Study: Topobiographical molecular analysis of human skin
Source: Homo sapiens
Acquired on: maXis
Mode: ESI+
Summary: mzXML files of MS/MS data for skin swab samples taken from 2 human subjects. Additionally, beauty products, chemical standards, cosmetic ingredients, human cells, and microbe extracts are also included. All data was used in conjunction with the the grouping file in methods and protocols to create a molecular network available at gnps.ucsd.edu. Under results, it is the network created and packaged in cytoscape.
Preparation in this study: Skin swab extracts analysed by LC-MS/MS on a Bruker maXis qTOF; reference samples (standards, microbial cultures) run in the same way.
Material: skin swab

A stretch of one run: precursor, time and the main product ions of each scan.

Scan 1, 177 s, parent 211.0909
{"peak_mz": [105.0354, 107.0494, 109.0660, 121.0637, 133.1013, 137.0962, 145.0290, 149.0585, 149.1307, 153.0909, 167.0690, 173.1307, 177.0525, 178.0571, 191.0688, 191.1398, 209.0807, 211.0912],
 "RelativeIntensity": [29, 21, 20, 20, 25, 35, 30, 58, 16, 18, 24, 21, 85, 35, 65, 17, 100, 33]}

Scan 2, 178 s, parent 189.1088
{"peak_mz": [91.0507, 93.0708, 97.1008, 101.1127, 107.0842, 111.0767, 125.0955, 126.1006, 128.0217, 130.9965, 133.1007, 135.0800, 143.1062, 151.0502, 171.1006, 172.1108, 174.1066, 189.1128],
 "RelativeIntensity": [6, 6, 10, 7, 9, 12, 100, 12, 7, 7, 9, 12, 9, 7, 28, 7, 8, 22]}

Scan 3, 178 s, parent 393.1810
{"peak_mz": [111.0076, 123.0437, 137.9847, 149.1211, 151.0502, 161.0502, 167.0703, 168.0737, 177.0413, 178.0586, 273.1111, 320.0569, 326.0172, 341.1694, 347.1370, 351.1267, 353.1040, 393.1865],
 "RelativeIntensity": [9, 13, 8, 8, 10, 9, 21, 10, 11, 11, 10, 9, 9, 9, 9, 14, 9, 100]}

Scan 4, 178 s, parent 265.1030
{"peak_mz": [109.1013, 115.0537, 128.0622, 145.0633, 147.0477, 155.0558, 173.0598, 190.0633, 191.0636, 202.0558, 205.0851, 206.0856, 209.1174, 210.1157, 217.0849, 249.1436, 263.0762, 263.1254],
 "RelativeIntensity": [17, 32, 18, 41, 28, 21, 91, 61, 22, 22, 100, 28, 43, 20, 49, 67, 24, 20]}

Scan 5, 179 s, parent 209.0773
{"peak_mz": [105.0317, 107.0484, 121.0647, 123.0765, 131.0480, 133.0270, 145.0274, 147.0411, 149.0581, 153.0569, 163.0403, 176.0474, 177.0543, 181.0839, 191.0690, 192.0720, 207.1420, 209.0807],
 "RelativeIntensity": [12, 15, 16, 13, 16, 11, 16, 14, 57, 16, 12, 12, 100, 26, 58, 18, 12, 86]}

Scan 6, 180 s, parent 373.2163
{"peak_mz": [105.0680, 109.1008, 133.1026, 135.1165, 141.0870, 151.1093, 162.0667, 167.0709, 175.1443, 177.0909, 185.1150, 191.1399, 193.0860, 193.1599, 209.1547, 211.1687, 212.1723, 221.1173],
 "RelativeIntensity": [16, 31, 29, 33, 15, 16, 21, 18, 16, 55, 16, 18, 79, 28, 15, 100, 21, 30]}

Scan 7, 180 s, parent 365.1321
{"peak_mz": [105.0364, 123.0456, 129.1015, 138.0688, 149.0264, 168.0788, 183.1025, 184.0777, 191.0836, 198.0803, 212.1152, 222.1248, 238.0515, 331.1635, 331.1997, 349.2107, 363.1339, 365.1347],
 "RelativeIntensity": [3, 3, 3, 3, 3, 3, 3, 3, 3, 3, 3, 3, 4, 4, 3, 3, 3, 100]}

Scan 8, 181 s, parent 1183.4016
{"peak_mz": [111.0076, 167.0721, 227.0618, 265.1045, 266.7223, 378.1375, 402.1601, 440.1428, 551.1794, 598.2447, 599.1989, 599.2509, 603.2031, 604.2075, 605.2018, 606.2061, 730.7620, 1183.4132],
 "RelativeIntensity": [5, 9, 5, 6, 6, 6, 5, 5, 5, 5, 6, 8, 100, 41, 12, 5, 5, 8]}

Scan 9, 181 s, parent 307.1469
{"peak_mz": [89.9009, 98.9755, 111.0411, 134.1030, 149.0313, 153.0924, 169.1011, 177.1227, 181.1306, 189.1291, 197.0792, 215.0266, 223.1007, 233.0808, 252.1690, 263.0807, 305.1357, 307.1505],
 "RelativeIntensity": [5, 5, 5, 5, 5, 5, 5, 5, 5, 5, 5, 4, 5, 5, 5, 5, 17, 100]}

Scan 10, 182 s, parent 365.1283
{"peak_mz": [96.0518, 108.0799, 116.0639, 137.0149, 152.0806, 163.0826, 207.1212, 211.0974, 217.0897, 217.1659, 221.1746, 243.1036, 249.1127, 263.0772, 269.1434, 311.0934, 313.2537, 363.1786],
 "RelativeIntensity": [34, 33, 37, 37, 33, 34, 34, 34, 37, 34, 37, 69, 34, 39, 34, 39, 36, 100]}

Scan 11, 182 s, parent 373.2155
{"peak_mz": [109.1011, 123.0765, 133.1009, 135.1148, 137.0971, 138.0992, 171.1020, 175.1470, 177.0869, 179.0710, 189.1091, 191.1411, 193.1578, 194.1593, 211.1693, 212.1742, 301.1210, 321.1711],
 "RelativeIntensity": [68, 16, 49, 32, 17, 17, 19, 17, 14, 14, 21, 17, 69, 15, 100, 23, 18, 17]}

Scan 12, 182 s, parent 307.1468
{"peak_mz": [91.0523, 105.0324, 118.0849, 123.0809, 161.0956, 163.0759, 187.1520, 213.1038, 223.0997, 227.0527, 251.0557, 263.1657, 268.0486, 289.1347, 290.1416, 291.1371, 305.1362, 307.1511],
 "RelativeIntensity": [7, 7, 6, 11, 11, 10, 6, 6, 7, 6, 6, 7, 6, 7, 6, 10, 42, 100]}

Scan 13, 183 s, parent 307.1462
{"peak_mz": [91.0563, 96.0518, 123.0787, 133.0184, 133.1010, 164.1125, 193.0342, 197.0100, 200.1478, 223.1749, 224.0370, 225.0350, 263.0528, 263.0777, 267.1151, 271.1432, 305.1359, 307.1506],
 "RelativeIntensity": [4, 5, 5, 4, 4, 5, 5, 5, 6, 5, 5, 4, 4, 4, 4, 8, 16, 100]}

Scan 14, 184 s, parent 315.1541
{"peak_mz": [105.0328, 105.0679, 107.0489, 122.0683, 123.0478, 133.0637, 149.0593, 150.0607, 152.0658, 171.0976, 187.1106, 191.1036, 211.0753, 256.1338, 271.0940, 273.0551, 274.9737, 281.1741],
 "RelativeIntensity": [64, 8, 100, 7, 6, 50, 94, 9, 7, 7, 10, 10, 11, 7, 7, 7, 8, 8]}

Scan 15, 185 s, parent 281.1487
{"peak_mz": [105.0678, 107.0484, 109.0659, 121.0672, 133.0651, 145.0665, 147.0779, 147.1175, 149.0226, 159.0790, 166.0947, 183.1018, 187.1096, 235.0638, 265.1441, 268.0933, 279.1278, 281.1519],
 "RelativeIntensity": [45, 100, 21, 15, 87, 15, 80, 23, 23, 18, 15, 20, 47, 16, 15, 56, 40, 39]}

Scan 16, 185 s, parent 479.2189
{"peak_mz": [107.0485, 121.0629, 128.0598, 133.0643, 134.0697, 137.0596, 145.0656, 147.0798, 150.0620, 187.1105, 233.0806, 281.1523, 282.1543, 299.1672, 307.1512, 317.1759, 389.1729, 479.2232],
 "RelativeIntensity": [96, 16, 17, 34, 17, 25, 16, 23, 22, 54, 22, 100, 22, 27, 19, 22, 17, 26]}

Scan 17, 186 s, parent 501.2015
{"peak_mz": [106.0351, 119.0862, 123.0786, 130.9991, 137.0590, 139.0422, 149.0594, 167.0689, 261.1124, 265.1382, 268.0940, 313.0951, 316.1278, 334.1257, 337.1045, 498.1996, 499.1939, 501.2072],
 "RelativeIntensity": [8, 8, 8, 9, 8, 10, 9, 14, 9, 14, 9, 9, 9, 10, 15, 23, 41, 100]}

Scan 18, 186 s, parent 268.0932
{"peak_mz": [98.9730, 107.0483, 123.0808, 125.0578, 133.0986, 152.0633, 157.0983, 185.1113, 193.0762, 203.1078, 207.1344, 209.1153, 249.1108, 249.1459, 250.1428, 258.0835, 266.1432, 268.0952],
 "RelativeIntensity": [36, 62, 22, 26, 34, 21, 22, 22, 31, 22, 23, 51, 29, 100, 21, 23, 87, 80]}

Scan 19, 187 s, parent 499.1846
{"peak_mz": [123.0411, 165.0893, 181.0448, 182.0521, 205.0860, 209.0426, 229.0612, 264.0242, 268.0940, 293.1803, 297.1219, 299.1623, 325.1022, 330.1113, 337.1035, 338.1097, 496.6811, 497.2114],
 "RelativeIntensity": [67, 77, 59, 64, 67, 64, 72, 64, 72, 64, 64, 62, 59, 64, 100, 62, 72, 77]}

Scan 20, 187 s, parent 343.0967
{"peak_mz": [103.0572, 105.0321, 108.0205, 115.0509, 121.0403, 122.0364, 127.0369, 137.0593, 163.0748, 164.0774, 165.0859, 181.0490, 181.0832, 189.0935, 323.1786, 325.0893, 325.1534, 341.1539],
 "RelativeIntensity": [5, 42, 5, 7, 5, 6, 6, 9, 100, 12, 6, 30, 7, 5, 5, 10, 8, 13]}

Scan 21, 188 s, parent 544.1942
{"peak_mz": [153.0541, 154.0582, 181.0487, 182.0525, 185.0806, 199.0605, 215.1285, 233.0759, 233.1141, 239.0310, 283.0817, 283.1512, 335.1783, 337.1057, 343.1003, 480.4818, 499.0262, 527.1688],
 "RelativeIntensity": [16, 8, 100, 16, 14, 14, 7, 10, 10, 7, 10, 10, 9, 34, 35, 8, 8, 7]}

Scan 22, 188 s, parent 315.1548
{"peak_mz": [105.0328, 107.0484, 108.0509, 115.0552, 131.0492, 133.0649, 134.0707, 149.0584, 150.0596, 151.0330, 177.0869, 191.1054, 223.1284, 237.0911, 279.1351, 281.1717, 283.0902, 289.0859],
 "RelativeIntensity": [33, 53, 8, 7, 8, 35, 8, 100, 7, 8, 12, 8, 8, 18, 8, 8, 8, 8]}

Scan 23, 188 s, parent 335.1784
{"peak_mz": [105.0331, 109.0639, 149.0595, 150.0606, 159.0657, 178.1275, 201.0912, 205.9897, 215.1081, 221.0800, 227.0707, 233.0686, 233.1506, 239.1294, 279.1314, 314.2009, 333.1246, 335.1828],
 "RelativeIntensity": [24, 14, 46, 23, 16, 13, 15, 14, 13, 14, 13, 14, 13, 23, 15, 14, 14, 100]}

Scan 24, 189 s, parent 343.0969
{"peak_mz": [105.0331, 107.0523, 128.9456, 129.0653, 137.0604, 151.0755, 152.0806, 163.0742, 164.0777, 181.0482, 193.0444, 199.0594, 256.0926, 291.1516, 295.1347, 324.1245, 325.0923, 341.1529],
 "RelativeIntensity": [50, 7, 6, 6, 20, 7, 6, 100, 13, 35, 6, 10, 6, 6, 9, 6, 9, 20]}

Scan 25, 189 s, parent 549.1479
{"peak_mz": [105.0324, 122.0596, 147.0549, 181.0499, 215.0236, 225.0768, 233.0813, 235.0884, 254.9961, 283.0259, 337.1044, 337.1584, 338.1064, 339.1092, 340.1199, 346.1338, 385.1400, 546.8098],
 "RelativeIntensity": [4, 4, 5, 4, 4, 4, 17, 5, 4, 4, 100, 6, 26, 5, 6, 4, 4, 6]}

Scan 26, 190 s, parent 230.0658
{"peak_mz": [95.0832, 105.0334, 106.0379, 139.1244, 149.0592, 150.0628, 150.9768, 178.9981, 186.9589, 197.0105, 211.0953, 212.0990, 213.1058, 214.1208, 215.0236, 218.0809, 219.0803, 228.2303],
 "RelativeIntensity": [4, 42, 4, 3, 100, 10, 4, 3, 3, 4, 46, 21, 4, 4, 4, 3, 4, 4]}

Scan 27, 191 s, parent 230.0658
{"peak_mz": [99.0446, 105.0333, 106.0369, 123.0831, 149.0589, 150.0623, 151.0632, 160.9891, 165.0715, 177.0439, 190.1174, 197.0133, 211.0946, 211.1312, 212.0988, 213.1059, 215.0173, 230.0686],
 "RelativeIntensity": [3, 48, 13, 3, 100, 16, 5, 5, 3, 3, 7, 8, 74, 4, 20, 4, 4, 51]}

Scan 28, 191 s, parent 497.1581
{"peak_mz": [108.0469, 110.0375, 151.0386, 169.0506, 185.0803, 191.0358, 233.0756, 234.0835, 279.1332, 281.1501, 285.1673, 289.1401, 295.0768, 298.1539, 313.0898, 314.0948, 315.1559, 459.1317],
 "RelativeIntensity": [7, 26, 100, 16, 30, 9, 8, 9, 10, 10, 7, 9, 34, 8, 38, 10, 8, 8]}

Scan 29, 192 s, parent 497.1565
{"peak_mz": [110.0357, 125.0588, 151.0384, 152.0402, 153.0541, 169.0495, 181.0493, 185.0775, 233.0804, 279.1400, 289.1392, 295.0817, 297.1496, 303.0237, 313.0920, 389.1115, 459.1469, 495.2186],
 "RelativeIntensity": [10, 11, 100, 10, 19, 15, 13, 43, 11, 14, 18, 20, 23, 9, 34, 14, 10, 10]}

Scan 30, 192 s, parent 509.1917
{"peak_mz": [110.0330, 111.0453, 123.0414, 138.0338, 153.0556, 181.0485, 182.0520, 183.0552, 199.0610, 200.0607, 202.1019, 233.0829, 241.0733, 299.1415, 325.0897, 343.1010, 344.1042, 345.1120],
 "RelativeIntensity": [5, 3, 4, 4, 11, 100, 13, 7, 13, 4, 4, 4, 5, 4, 10, 41, 8, 3]}

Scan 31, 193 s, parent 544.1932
{"peak_mz": [123.0456, 153.0528, 154.0601, 181.0477, 182.0526, 185.0815, 199.0609, 233.0760, 333.1272, 333.1635, 335.0686, 335.1078, 337.1036, 337.1964, 338.1069, 343.1013, 344.1073, 507.4938],
 "RelativeIntensity": [5, 12, 7, 38, 12, 12, 16, 20, 7, 7, 5, 5, 100, 10, 10, 12, 6, 7]}

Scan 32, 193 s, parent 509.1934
{"peak_mz": [105.0313, 153.0534, 181.0492, 182.0500, 189.0415, 199.0585, 215.1839, 231.0998, 233.0714, 240.0802, 271.1006, 296.0494, 300.9949, 305.0737, 325.1166, 326.1010, 327.1176, 343.1015],
 "RelativeIntensity": [8, 9, 100, 16, 7, 18, 8, 8, 13, 8, 8, 10, 13, 8, 8, 8, 7, 16]}

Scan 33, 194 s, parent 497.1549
{"peak_mz": [125.0591, 151.0392, 152.0425, 153.0556, 160.9921, 185.0808, 211.0707, 223.0749, 233.0770, 249.0843, 267.0534, 279.1416, 289.1407, 295.0777, 297.1464, 298.1558, 313.0917, 459.1358],
 "RelativeIntensity": [18, 100, 12, 23, 15, 39, 11, 9, 22, 9, 11, 14, 22, 29, 24, 13, 20, 10]}

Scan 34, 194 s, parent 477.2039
{"peak_mz": [107.0486, 145.0520, 151.0371, 191.0846, 199.0751, 210.0672, 211.0736, 223.0734, 233.0800, 237.0891, 267.1170, 267.1549, 279.1368, 280.1413, 281.1513, 297.1477, 298.1484, 315.1565],
 "RelativeIntensity": [8, 8, 7, 9, 17, 7, 11, 23, 7, 17, 9, 14, 88, 13, 9, 100, 33, 12]}

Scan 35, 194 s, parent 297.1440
{"peak_mz": [107.0468, 153.0726, 190.0798, 193.1204, 194.0668, 197.0596, 199.0743, 209.0959, 211.0749, 212.0741, 223.0756, 237.0890, 238.0963, 257.2455, 261.1259, 279.1367, 280.1336, 297.1482],
 "RelativeIntensity": [28, 14, 16, 18, 12, 15, 13, 14, 28, 13, 18, 48, 19, 34, 14, 100, 16, 88]}

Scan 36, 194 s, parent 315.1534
{"peak_mz": [105.0320, 107.0507, 125.0936, 149.0589, 150.0641, 151.0449, 155.1053, 178.0778, 197.0609, 199.0738, 212.0783, 223.0718, 237.0895, 251.1095, 261.1344, 279.1358, 280.1423, 297.1490],
 "RelativeIntensity": [22, 14, 11, 100, 14, 12, 15, 13, 9, 9, 10, 11, 15, 9, 8, 48, 17, 18]}

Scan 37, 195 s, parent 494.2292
{"peak_mz": [123.0487, 125.0575, 132.1031, 141.0502, 151.0382, 152.0396, 153.0523, 154.0621, 169.0487, 185.0795, 199.0762, 275.0902, 277.1096, 279.1371, 295.0803, 297.1463, 313.0882, 314.0970],
 "RelativeIntensity": [6, 9, 7, 7, 100, 7, 6, 7, 14, 17, 9, 11, 8, 15, 23, 19, 29, 10]}

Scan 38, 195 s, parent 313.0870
{"peak_mz": [105.0347, 125.1006, 143.0871, 149.0595, 150.0620, 151.0384, 171.1013, 197.0574, 199.1533, 209.1141, 260.2066, 263.1623, 277.1816, 279.1348, 281.1806, 293.1758, 295.0839, 297.1458],
 "RelativeIntensity": [22, 9, 6, 100, 11, 14, 9, 10, 7, 11, 8, 7, 7, 19, 8, 7, 10, 8]}

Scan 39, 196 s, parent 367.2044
{"peak_mz": [105.0690, 175.1206, 196.0985, 201.1249, 212.1440, 243.0988, 251.1219, 265.1441, 269.0877, 289.0925, 291.1544, 309.1661, 349.1695, 349.1962, 365.1346, 365.1909, 365.2316, 367.2086],
 "RelativeIntensity": [3, 3, 4, 3, 3, 3, 4, 3, 3, 3, 4, 10, 4, 6, 100, 26, 3, 39]}

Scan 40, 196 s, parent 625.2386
{"peak_mz": [116.9673, 122.0397, 137.0590, 151.0359, 181.0485, 248.1327, 265.0744, 265.1429, 299.0887, 323.1871, 337.1060, 343.0989, 366.1444, 401.8925, 525.9017, 619.1248, 623.2280, 625.2305],
 "RelativeIntensity": [11, 12, 14, 25, 100, 13, 16, 41, 12, 13, 13, 45, 17, 13, 11, 15, 11, 14]}

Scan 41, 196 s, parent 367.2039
{"peak_mz": [131.0856, 132.0319, 147.1176, 186.0899, 195.0948, 218.0826, 225.0379, 243.0988, 251.1230, 266.0471, 293.1310, 309.1664, 327.1595, 331.1982, 350.2099, 365.1346, 365.1921, 367.2082],
 "RelativeIntensity": [3, 2, 2, 2, 5, 2, 2, 4, 11, 4, 4, 10, 3, 2, 3, 100, 13, 27]}

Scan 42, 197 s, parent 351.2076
{"peak_mz": [106.0788, 109.0680, 109.1033, 133.1039, 137.0590, 151.0403, 167.1110, 169.1061, 177.1258, 189.0688, 191.1631, 195.0968, 274.1073, 313.0600, 321.0106, 333.2033, 349.1631, 349.1939],
 "RelativeIntensity": [37, 35, 30, 34, 31, 35, 38, 34, 31, 32, 35, 32, 34, 45, 34, 46, 68, 100]}

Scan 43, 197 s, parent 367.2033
{"peak_mz": [137.0940, 167.0671, 207.0945, 234.1230, 243.0958, 251.1243, 252.1329, 265.1377, 291.1555, 293.1424, 309.1118, 309.1670, 365.1355, 365.1930, 367.2084],
 "RelativeIntensity": [3, 3, 3, 3, 2, 19, 6, 3, 7, 2, 2, 8, 100, 10, 43]}

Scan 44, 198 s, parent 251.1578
{"peak_mz": [105.0364, 109.0660, 117.0634, 120.0777, 125.0985, 127.0786, 176.1192, 189.0963, 198.0831, 207.1040, 213.1270, 215.0673, 216.0510, 229.0944, 233.1567, 249.0593, 249.1462, 251.1599],
 "RelativeIntensity": [7, 9, 6, 6, 7, 7, 7, 8, 8, 7, 7, 7, 8, 7, 7, 7, 18, 100]}

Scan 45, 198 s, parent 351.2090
{"peak_mz": [111.0432, 111.0767, 151.1063, 165.1073, 173.0615, 179.0734, 204.0511, 235.0965, 246.1842, 249.1566, 258.0562, 269.1205, 293.1700, 295.1548, 333.2017, 349.1627, 349.1996, 351.2118],
 "RelativeIntensity": [6, 5, 4, 6, 4, 5, 5, 8, 5, 5, 5, 5, 8, 5, 9, 9, 14, 100]}

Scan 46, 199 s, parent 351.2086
{"peak_mz": [107.0860, 109.0640, 111.0830, 123.0809, 162.0737, 189.0689, 191.0707, 209.0686, 228.1836, 235.0936, 275.1332, 279.1037, 293.1338, 294.1378, 333.1982, 349.1600, 349.1968, 351.2132],
 "RelativeIntensity": [2, 2, 2, 2, 2, 3, 3, 2, 2, 7, 2, 2, 3, 2, 4, 5, 8, 100]}

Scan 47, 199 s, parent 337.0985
{"peak_mz": [123.0456, 132.0914, 150.0622, 153.0650, 174.0515, 179.0388, 179.2278, 181.8725, 218.0780, 240.1204, 260.0882, 279.1245, 303.1600, 307.1435, 313.0725, 313.1133, 335.1810, 337.1033],
 "RelativeIntensity": [3, 3, 3, 2, 2, 3, 3, 3, 3, 3, 3, 3, 3, 3, 3, 4, 30, 100]}

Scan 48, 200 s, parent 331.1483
{"peak_mz": [105.0337, 109.0992, 121.0994, 137.0595, 149.0589, 150.0628, 151.0757, 167.1435, 177.0518, 213.1093, 255.0983, 277.1779, 287.1251, 289.1311, 295.1909, 297.1472, 301.1413, 307.1452],
 "RelativeIntensity": [34, 8, 6, 7, 100, 7, 10, 11, 9, 9, 10, 10, 12, 6, 17, 6, 6, 11]}

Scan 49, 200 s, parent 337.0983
{"peak_mz": [96.9717, 137.0940, 145.0822, 163.0394, 181.0872, 189.0880, 195.0199, 197.0156, 203.0696, 219.2098, 222.0388, 232.1165, 255.1389, 259.0607, 269.0944, 321.1717, 331.1852, 335.1815],
 "RelativeIntensity": [9, 10, 11, 10, 10, 10, 9, 9, 10, 10, 9, 9, 13, 10, 10, 10, 10, 100]}

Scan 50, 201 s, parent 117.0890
{"peak_mz": [89.0596, 99.9485, 115.0541, 117.0906],
 "RelativeIntensity": [6, 5, 8, 100]}

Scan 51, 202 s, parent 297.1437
{"peak_mz": [107.0484, 131.0483, 145.0679, 161.0948, 199.0749, 211.0738, 212.0757, 225.0897, 238.0969, 239.2359, 241.0838, 257.2440, 258.2545, 275.2545, 279.1380, 280.1394, 295.1493, 295.1893],
 "RelativeIntensity": [36, 20, 17, 13, 13, 61, 14, 22, 17, 18, 16, 100, 14, 16, 90, 26, 31, 17]}

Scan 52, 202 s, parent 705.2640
{"peak_mz": [119.0841, 140.0480, 151.0379, 163.0779, 168.0969, 181.0482, 182.0523, 199.0572, 200.0645, 327.1566, 343.0989, 344.0984, 351.2142, 365.1355, 366.1368, 367.2042, 377.1886, 403.1437],
 "RelativeIntensity": [7, 13, 7, 14, 7, 100, 9, 12, 8, 12, 47, 7, 7, 31, 8, 6, 6, 7]}

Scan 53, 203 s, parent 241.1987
{"peak_mz": [105.0315, 109.1013, 121.0972, 143.0562, 143.1085, 154.1223, 163.0719, 164.0743, 186.0737, 189.0907, 196.0749, 207.1020, 207.1369, 209.0656, 209.1159, 225.1111, 225.1492, 239.1292],
 "RelativeIntensity": [55, 72, 45, 35, 35, 34, 57, 53, 34, 100, 35, 80, 47, 39, 49, 66, 58, 58]}

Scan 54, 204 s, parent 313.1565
{"peak_mz": [105.0324, 109.0660, 123.0831, 133.0987, 141.0941, 149.0588, 149.1284, 155.0671, 169.9734, 173.0842, 181.0663, 197.1356, 231.1431, 255.0976, 277.1407, 295.1325, 307.1434, 311.2231],
 "RelativeIntensity": [44, 10, 9, 8, 9, 100, 7, 7, 8, 7, 7, 12, 8, 9, 7, 12, 8, 9]}

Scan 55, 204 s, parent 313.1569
{"peak_mz": [105.0331, 106.0355, 123.0455, 134.1120, 149.0590, 150.0623, 153.0997, 155.1012, 165.1276, 172.1028, 185.0905, 188.1105, 207.0732, 245.1152, 267.0500, 267.1215, 295.1409, 311.1794],
 "RelativeIntensity": [90, 9, 10, 9, 100, 15, 10, 20, 12, 8, 10, 9, 9, 10, 17, 9, 9, 10]}

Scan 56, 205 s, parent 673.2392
{"peak_mz": [125.0574, 137.0602, 140.0466, 151.0382, 152.0406, 153.0537, 163.0754, 165.0867, 169.0482, 181.0474, 182.0529, 295.0771, 313.0929, 314.0987, 327.1579, 331.1516, 332.1497, 343.1024],
 "RelativeIntensity": [8, 15, 8, 100, 10, 8, 12, 8, 16, 56, 7, 15, 63, 14, 14, 14, 9, 20]}

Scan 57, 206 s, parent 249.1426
{"peak_mz": [105.0303, 115.0530, 120.9944, 157.0610, 167.0699, 185.0581, 189.0990, 190.0707, 191.1027, 201.0433, 201.1279, 212.0891, 217.0867, 218.0867, 229.0805, 233.0929, 233.2264, 249.1454],
 "RelativeIntensity": [6, 10, 6, 7, 6, 7, 7, 6, 6, 6, 6, 6, 7, 6, 6, 6, 6, 100]}

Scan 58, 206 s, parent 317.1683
{"peak_mz": [105.0317, 106.0376, 107.0491, 111.0809, 133.0642, 149.0589, 150.0625, 151.0672, 154.0952, 155.1072, 179.0973, 187.1099, 189.0853, 211.0770, 230.1156, 263.1649, 281.1765, 286.1323],
 "RelativeIntensity": [22, 12, 50, 7, 20, 100, 17, 8, 7, 8, 8, 18, 8, 8, 7, 8, 7, 7]}

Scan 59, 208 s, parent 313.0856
{"peak_mz": [105.0340, 107.0896, 113.0910, 115.0551, 123.0808, 127.1167, 149.0590, 150.0619, 163.0724, 181.0636, 199.0675, 225.0887, 231.1754, 235.1127, 243.1149, 277.1804, 279.1471, 294.1855],
 "RelativeIntensity": [55, 8, 8, 8, 10, 9, 100, 23, 9, 13, 11, 9, 10, 9, 8, 8, 13, 10]}

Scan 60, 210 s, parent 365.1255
{"peak_mz": [97.0638, 99.0384, 119.0841, 125.0963, 141.0941, 143.1110, 167.0688, 188.0888, 193.1202, 243.0973, 283.1305, 287.0951, 291.1767, 313.1728, 346.1930, 356.1816, 363.1775, 363.2142],
 "RelativeIntensity": [41, 41, 46, 48, 52, 48, 46, 43, 45, 77, 45, 52, 48, 43, 46, 48, 100, 66]}

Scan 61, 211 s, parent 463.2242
{"peak_mz": [107.0483, 108.0489, 131.0505, 133.0667, 144.0529, 145.0626, 187.1124, 189.1283, 213.1240, 283.1688, 307.1692, 308.1718, 349.1779, 350.1831, 373.1733, 374.1799, 391.1880, 409.1974],
 "RelativeIntensity": [46, 14, 27, 14, 15, 23, 17, 14, 20, 35, 100, 14, 88, 27, 21, 15, 19, 28]}

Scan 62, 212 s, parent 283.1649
{"peak_mz": [105.0690, 106.0740, 107.0486, 108.0524, 121.0632, 133.0645, 147.0787, 148.0854, 149.0846, 149.1292, 175.1101, 189.1271, 190.1281, 205.1241, 213.0933, 247.2490, 281.1330, 283.1671],
 "RelativeIntensity": [2, 3, 100, 9, 3, 11, 9, 3, 2, 2, 3, 23, 7, 2, 2, 2, 3, 27]}

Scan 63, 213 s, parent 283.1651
{"peak_mz": [95.0820, 107.0485, 108.0526, 125.0940, 133.0653, 147.0793, 153.1268, 163.1130, 175.1092, 177.1682, 189.1262, 193.1222, 220.0849, 237.0611, 247.2428, 267.1899, 281.1526, 283.1654],
 "RelativeIntensity": [2, 100, 6, 3, 6, 10, 3, 3, 3, 2, 23, 4, 3, 3, 4, 4, 5, 15]}

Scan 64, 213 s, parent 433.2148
{"peak_mz": [107.0476, 131.0494, 133.0480, 144.0534, 145.0647, 147.0798, 173.0965, 187.1119, 189.1301, 203.0724, 205.0825, 214.1295, 283.1671, 307.1675, 308.1699, 349.1797, 350.1820, 361.1769],
 "RelativeIntensity": [44, 28, 16, 12, 21, 12, 13, 23, 13, 12, 12, 12, 11, 100, 37, 33, 18, 23]}

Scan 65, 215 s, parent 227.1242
{"peak_mz": [97.0273, 107.0462, 119.0863, 127.1099, 135.1163, 145.1026, 149.0584, 151.1066, 163.1105, 165.0843, 173.1337, 181.1218, 182.1245, 209.1156, 209.1507, 210.1185, 210.1565, 227.1260],
 "RelativeIntensity": [13, 17, 14, 17, 48, 26, 50, 22, 66, 15, 15, 46, 18, 85, 29, 15, 14, 100]}

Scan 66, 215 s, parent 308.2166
{"peak_mz": [94.0674, 107.0695, 122.0587, 123.0675, 135.0693, 136.0746, 151.0761, 162.1243, 179.1292, 192.1307, 214.1149, 219.0950, 221.0533, 262.2151, 273.1865, 275.1222, 275.1604, 289.1847],
 "RelativeIntensity": [43, 44, 100, 69, 48, 72, 46, 41, 64, 41, 44, 57, 77, 62, 59, 46, 54, 43]}

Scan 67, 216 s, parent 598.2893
{"peak_mz": [86.0946, 98.0554, 107.0510, 111.0474, 124.9994, 167.0673, 179.0813, 181.0449, 182.0575, 184.0716, 185.0743, 193.0867, 211.0885, 337.1028, 339.1086, 409.0479, 595.3313, 598.2953],
 "RelativeIntensity": [10, 10, 12, 10, 14, 14, 9, 9, 10, 85, 15, 20, 10, 16, 12, 10, 12, 100]}

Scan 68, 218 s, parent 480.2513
{"peak_mz": [107.0496, 108.0530, 157.0948, 231.1246, 251.1312, 271.1313, 283.1696, 284.1709, 299.0923, 307.1661, 309.1501, 329.1007, 349.1823, 409.1955, 460.2473, 477.2384, 478.6705, 480.2529],
 "RelativeIntensity": [59, 15, 10, 16, 12, 12, 100, 22, 10, 15, 12, 12, 13, 11, 10, 10, 11, 13]}

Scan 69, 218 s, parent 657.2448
{"peak_mz": [133.0632, 147.1128, 149.0589, 153.0552, 181.0491, 182.0508, 183.0527, 187.1124, 199.0610, 235.0944, 267.1521, 339.1569, 343.1006, 344.1054, 363.1634, 377.1867, 379.1421, 655.3215],
 "RelativeIntensity": [7, 7, 6, 8, 100, 11, 7, 7, 15, 8, 7, 8, 47, 8, 7, 7, 7, 8]}

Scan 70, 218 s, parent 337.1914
{"peak_mz": [95.0471, 105.0710, 109.0286, 149.0968, 153.0874, 163.0799, 165.0894, 193.0812, 216.1399, 221.1524, 225.0947, 253.1580, 260.0983, 303.2222, 323.1444, 331.2140, 335.1768, 337.1960],
 "RelativeIntensity": [10, 15, 9, 11, 8, 8, 10, 9, 11, 10, 12, 8, 13, 9, 9, 10, 32, 100]}

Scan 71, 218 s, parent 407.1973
{"peak_mz": [91.0525, 119.0841, 144.0591, 161.1031, 171.0742, 173.0902, 175.1443, 181.1198, 209.1165, 225.1275, 245.1402, 252.1237, 253.1833, 304.1230, 332.1699, 373.1830, 389.1957, 405.2230],
 "RelativeIntensity": [29, 20, 22, 22, 21, 20, 23, 20, 20, 21, 23, 26, 25, 22, 23, 100, 22, 27]}

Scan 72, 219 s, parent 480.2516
{"peak_mz": [107.0486, 107.0838, 122.0376, 136.0855, 147.0756, 189.1228, 200.0972, 231.1170, 251.0941, 260.0977, 265.1787, 283.1684, 284.1705, 285.1694, 350.1776, 373.1830, 443.2229, 461.2396],
 "RelativeIntensity": [36, 10, 6, 7, 9, 23, 7, 10, 7, 7, 7, 100, 24, 6, 11, 7, 7, 8]}

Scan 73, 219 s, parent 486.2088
{"peak_mz": [124.0865, 143.0871, 157.0909, 165.0178, 169.0984, 197.0853, 209.1547, 244.1482, 285.0705, 307.0701, 332.6592, 354.1880, 357.2440, 387.1557, 433.2593, 471.2871, 483.2197, 484.2608],
 "RelativeIntensity": [62, 78, 65, 65, 62, 68, 100, 73, 62, 62, 65, 78, 73, 70, 84, 68, 65, 86]}

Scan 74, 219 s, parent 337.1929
{"peak_mz": [119.0819, 123.1139, 134.0568, 149.1332, 155.1070, 163.0038, 165.1277, 197.1188, 219.0125, 229.0010, 260.1073, 281.0466, 295.1171, 301.2244, 335.1177, 335.1808, 335.2133, 337.1969],
 "RelativeIntensity": [8, 6, 6, 6, 8, 6, 7, 6, 8, 7, 7, 7, 7, 7, 6, 36, 15, 100]}
